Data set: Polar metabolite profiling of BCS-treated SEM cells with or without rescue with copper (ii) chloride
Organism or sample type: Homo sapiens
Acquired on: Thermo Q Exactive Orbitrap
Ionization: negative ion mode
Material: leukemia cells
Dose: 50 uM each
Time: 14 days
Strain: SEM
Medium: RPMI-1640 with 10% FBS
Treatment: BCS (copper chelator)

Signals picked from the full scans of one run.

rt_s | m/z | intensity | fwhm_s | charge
500 | 561.989 | 1.1e5 | 9 | -
500 | 247.062 | 1.1e5 | 6 | -
500 | 535.028 | 1.0e5 | 3 | -
501 | 586.993 | 1.4e6 | 7 | 1
501 | 382.063 | 5.6e5 | 6 | -
501 | 513.024 | 2.3e5 | 7 | -
501 | 407.064 | 1.3e5 | 12 | -
501 | 479.085 | 1.2e5 | 8 | -
501 | 486.036 | 1.0e5 | 7 | -
502 | 115.004 | 1.9e6 | 24 | 1
502 | 390.036 | 1.1e6 | 6 | -
502 | 305.033 | 5.7e5 | 15 | -
502 | 333.028 | 5.4e5 | 7 | -
502 | 371.047 | 4.5e5 | 9 | -
502 | 422.004 | 2.5e5 | 9 | -
502 | 112.986 | 2.5e5 | 18 | -
502 | 353.036 | 2.3e5 | 7 | -
502 | 407.095 | 1.9e5 | 7 | -
502 | 321.083 | 1.8e5 | 20 | -
502 | 304.036 | 1.7e5 | 12 | -
502 | 325.042 | 1.7e5 | 3 | -
502 | 332.031 | 1.4e5 | 6 | -
502 | 435.058 | 1.4e5 | 9 | -
502 | 269.030 | 1.1e5 | 6 | -
502 | 351.979 | 1.1e5 | 4 | -
502 | 332.044 | 1.1e5 | 12 | -
502 | 358.024 | 1.1e5 | 12 | -
502 | 315.035 | 1.0e5 | 13 | -
503 | 249.991 | 1.5e5 | 10 | -
503 | 419.064 | 1.2e5 | 9 | -
503 | 403.061 | 5.6e5 | 15 | -
503 | 379.033 | 5.3e5 | 7 | 1
503 | 247.994 | 4.8e5 | 12 | -
503 | 808.123 | 2.3e5 | 13 | -
503 | 404.045 | 1.4e5 | 6 | -
503 | 451.072 | 1.4e5 | 7 | -
503 | 378.036 | 1.2e5 | 7 | -
503 | 348.055 | 1.2e5 | 10 | -
504 | 376.050 | 2.4e5 | 9 | 1
505 | 403.556 | 2.4e5 | 11 | -
